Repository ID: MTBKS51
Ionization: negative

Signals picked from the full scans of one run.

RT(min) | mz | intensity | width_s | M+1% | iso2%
6.14 | 182.892 | 5.1e0 | 4 | - | -
6.15 | 519.305 | 2.4e1 | 4 | - | -
6.15 | 186.888 | 3.0e0 | 4 | - | -
6.16 | 520.302 | 1.4e1 | 5 | - | -
6.16 | 103.918 | 1.0e1 | 5 | - | -
6.16 | 453.206 | 3.0e0 | 4 | - | -
6.17 | 218.863 | 9.1e0 | 4 | - | -
6.17 | 559.312 | 6.1e0 | 5 | - | -
6.18 | 491.144 | 1.8e1 | 9 | - | -
6.18 | 823.296 | 1.1e1 | 4 | - | -
6.18 | 803.307 | 7.6e0 | 5 | - | -
6.19 | 102.947 | 2.6e1 | 6 | - | -
6.19 | 183.014 | 1.1e1 | 3 | - | -
6.21 | 790.245 | 2.5e1 | 6 | - | -
6.22 | 822.305 | 2.3e1 | 4 | - | -
6.22 | 552.179 | 1.9e1 | 5 | - | -
6.22 | 125.874 | 1.6e1 | 13 | - | -
6.22 | 577.313 | 9.1e0 | 5 | - | -
6.22 | 101.939 | 8.1e0 | 4 | - | -
6.22 | 757.236 | 4.1e0 | 5 | - | -
6.22 | 805.312 | 3.0e0 | 4 | - | -
6.23 | 476.104 | 3.2e1 | 4 | - | -
6.23 | 677.134 | 1.4e1 | 5 | - | -
6.23 | 136.910 | 5.1e0 | 3 | - | -
6.24 | 145.931 | 1.3e1 | 6 | - | -
6.24 | 939.346 | 8.1e0 | 2 | - | -
6.24 | 875.260 | 4.1e0 | 5 | - | -
6.25 | 521.326 | 2.1e1 | 12 | - | -
6.26 | 206.968 | 1.4e1 | 7 | - | -
6.27 | 162.982 | 1.2e1 | 5 | - | -
6.27 | 118.992 | 8.1e0 | 6 | - | -
6.27 | 172.865 | 5.1e0 | 5 | - | -
6.27 | 836.345 | 8.1e0 | 4 | - | -
6.27 | 114.933 | 8.1e0 | 11 | - | -
6.28 | 183.016 | 1.2e1 | 3 | - | -
6.28 | 605.342 | 4.7e0 | 4 | - | -
6.29 | 103.918 | 1.4e1 | 8 | - | -
6.29 | 134.989 | 1.2e1 | 6 | - | -
6.29 | 178.981 | 1.2e1 | 4 | - | -
6.29 | 173.871 | 1.1e1 | 5 | - | -
6.30 | 595.107 | 1.8e1 | 3 | - | -
6.30 | 114.933 | 8.1e0 | 11 | - | -
6.30 | 136.906 | 5.1e0 | 4 | - | -
6.31 | 492.096 | 2.9e1 | 3 | - | -
6.32 | 117.926 | 1.4e1 | 5 | - | -
6.32 | 123.904 | 6.1e0 | 6 | - | -
6.33 | 218.868 | 7.9e0 | 3 | - | -
6.33 | 125.869 | 1.1e1 | 6 | - | -
6.33 | 469.776 | 8.1e0 | 5 | - | -
6.34 | 639.151 | 1.2e1 | 3 | - | -
6.34 | 143.034 | 4.3e0 | 4 | - | -
6.35 | 612.113 | 1.9e1 | 4 | - | -
6.35 | 675.249 | 1.3e1 | 3 | - | -
6.35 | 1083.393 | 1.2e1 | 4 | - | -
6.35 | 135.118 | 3.0e0 | 3 | - | -
6.36 | 125.898 | 6.1e0 | 4 | - | -
6.37 | 595.099 | 2.7e1 | 4 | - | -
6.38 | 642.082 | 1.6e1 | 3 | - | -
6.38 | 469.156 | 1.2e1 | 5 | - | -
6.38 | 103.922 | 1.4e1 | 5 | - | -
6.38 | 162.980 | 1.3e1 | 3 | - | -
6.39 | 617.263 | 1.4e1 | 5 | - | -
6.39 | 178.972 | 9.1e0 | 7 | - | -
6.39 | 596.078 | 8.1e0 | 3 | - | -
6.40 | 605.340 | 1.8e1 | 3 | - | -
6.40 | 185.034 | 1.5e1 | 5 | - | -
6.42 | 617.271 | 1.8e1 | 4 | - | -
6.42 | 793.335 | 5.1e0 | 4 | - | -
6.42 | 429.783 | 5.1e0 | 4 | - | -
6.43 | 104.926 | 5.1e0 | 6 | - | -
6.43 | 378.775 | 4.1e0 | 4 | - | -
6.44 | 162.983 | 1.0e1 | 4 | - | -
6.44 | 100.927 | 8.4e0 | 3 | - | -
6.44 | 187.974 | 4.1e0 | 4 | - | -
6.44 | 561.309 | 1.3e1 | 8 | - | -
6.44 | 117.931 | 1.0e1 | 7 | - | -
6.44 | 114.934 | 8.1e0 | 3 | - | -
6.44 | 439.016 | 6.1e0 | 4 | - | -
6.45 | 605.353 | 1.7e1 | 5 | - | -
6.46 | 174.878 | 1.0e1 | 4 | - | -
6.48 | 133.013 | 6.1e0 | 5 | - | -
6.51 | 112.985 | 6.7e0 | 7 | - | -
6.51 | 172.867 | 6.1e0 | 8 | - | -
6.51 | 565.350 | 4.9e0 | 5 | - | -
6.52 | 478.121 | 2.9e1 | 6 | - | -
6.52 | 135.899 | 8.1e0 | 7 | - | -
6.52 | 134.894 | 8.1e0 | 5 | - | -
6.53 | 563.333 | 9.1e0 | 4 | - | -
6.54 | 146.936 | 1.4e1 | 4 | - | -
6.54 | 101.939 | 1.1e1 | 4 | - | -
6.54 | 551.169 | 5.1e0 | 6 | - | -
6.55 | 476.106 | 6.1e0 | 7 | - | -
6.55 | 134.987 | 1.4e1 | 5 | - | -
6.55 | 501.299 | 8.2e0 | 3 | - | -
6.55 | 125.903 | 5.1e0 | 6 | - | -
6.56 | 492.097 | 1.5e1 | 4 | - | -
6.56 | 565.342 | 6.1e0 | 4 | - | -
6.57 | 102.948 | 2.6e1 | 24 | - | -
6.57 | 206.968 | 2.4e1 | 4 | - | -
6.57 | 262.855 | 1.0e1 | 5 | - | -
